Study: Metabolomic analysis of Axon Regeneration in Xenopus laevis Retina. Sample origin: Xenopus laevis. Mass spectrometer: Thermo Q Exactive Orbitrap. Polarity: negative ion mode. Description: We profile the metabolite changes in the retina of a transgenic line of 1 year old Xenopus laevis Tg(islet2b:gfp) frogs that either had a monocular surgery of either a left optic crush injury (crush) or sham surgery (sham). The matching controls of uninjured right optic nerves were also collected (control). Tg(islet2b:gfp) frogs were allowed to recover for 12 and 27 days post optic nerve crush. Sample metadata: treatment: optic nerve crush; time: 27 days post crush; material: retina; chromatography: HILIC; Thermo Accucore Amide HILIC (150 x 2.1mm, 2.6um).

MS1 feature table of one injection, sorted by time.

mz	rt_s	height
439.6845	885	8.7e3
163.8384	885	8.7e3
125.8981	885	8.4e3
256.9943	885	7.4e3
150.8858	885	6.3e3
221.0527	885	6.3e3
108.9008	885	6.0e3
166.8342	885	5.9e3
166.8358	885	4.7e3
253.8269	885	4.6e3
256.8221	885	4.3e3
258.9913	885	4.2e3
258.8191	885	4.1e3
145.9227	885	3.8e3
233.9181	885	3.6e3
117.9276	885	3.4e3
156.0559	885	3.4e3
231.9315	885	3.3e3
192.0194	885	3.0e3
189.9206	885	2.9e3
467.7158	885	2.9e3
332.9222	885	2.9e3
179.9021	885	2.9e3
114.9887	885	2.7e3
232.1090	885	2.7e3
245.9473	885	2.7e3
157.8620	885	2.6e3
142.8957	885	2.5e3
307.9902	885	2.4e3
201.0320	885	2.3e3
223.0498	885	2.3e3
238.0930	885	2.3e3
178.8147	885	2.3e3
789.3651	885	2.2e3
136.8621	886	4.3e4
207.8364	886	3.6e4
180.9724	886	3.4e4
128.9586	886	3.1e4
119.0339	886	2.9e4
92.9268	886	2.7e4
259.8164	886	2.7e4
116.9274	886	2.6e4
421.2271	886	2.2e4
159.8443	886	2.1e4
188.8970	886	2.1e4
248.9605	886	1.9e4
127.0002	886	1.9e4
381.1604	886	1.8e4
148.0065	886	1.8e4
167.8359	886	1.7e4
119.9459	886	1.6e4
169.8328	886	1.5e4
167.9310	886	1.5e4
182.0219	886	1.2e4
116.0028	886	1.1e4
186.1031	886	1.1e4
200.1189	886	9.5e3
146.9650	886	9.3e3
153.8677	886	9.1e3
262.9763	886	8.0e3
194.9882	886	7.9e3
118.9297	886	7.8e3
166.9148	886	7.8e3
137.0082	886	7.5e3
197.0380	886	6.7e3
236.0959	886	6.5e3
152.8828	886	6.0e3
199.0350	886	6.0e3
70.9448	886	5.7e3
443.6786	886	5.7e3
164.8366	886	5.6e3
222.0801	886	5.5e3
72.9418	886	4.7e3
158.9383	886	4.7e3
121.9430	886	4.7e3
211.9731	886	4.3e3
330.9638	886	4.2e3
169.8628	886	4.1e3
230.0072	886	3.7e3
92.0058	887	3.1e4
136.8907	887	2.4e4
94.9238	887	1.9e4
93.0067	887	1.1e4
115.9196	887	9.2e3
155.8733	887	9.1e3
135.8938	887	9.0e3
280.0703	887	8.7e3
117.9999	887	8.6e3
155.8648	887	7.7e3
138.8592	887	7.0e3
278.0732	887	6.6e3
171.8314	887	6.0e3
325.1846	887	5.9e3
168.9119	887	5.7e3
236.0870	887	5.0e3
311.1689	887	4.9e3
127.8963	887	4.6e3
437.6877	887	4.2e3
282.0673	887	4.1e3
169.9281	887	4.1e3
96.9864	887	4.0e3
162.9021	887	3.9e3
469.7128	887	3.9e3
261.8133	887	3.7e3
137.8909	887	3.7e3
384.9356	887	3.7e3
179.8916	887	3.6e3
120.9268	887	3.4e3
284.0810	887	2.5e3
165.9850	887	2.4e3
107.9926	890	9.5e3
94.9893	890	9.2e3
130.9557	890	2.7e3
134.8936	891	4.5e4
134.8639	895	4.9e4
134.8651	895	3.5e4
257.8193	895	3.4e4
255.8222	895	3.1e4
219.8551	895	2.2e4
221.8522	895	2.1e4
207.8364	895	1.7e4
259.8163	895	1.2e4
162.8416	895	7.9e3
152.8828	895	4.3e3
195.8057	895	4.2e3
132.8668	898	4.1e4
92.0058	898	2.7e4
92.9268	898	2.3e4
94.9238	898	1.6e4
93.0067	898	8.6e3
162.8416	898	6.3e3
256.9194	898	2.9e3
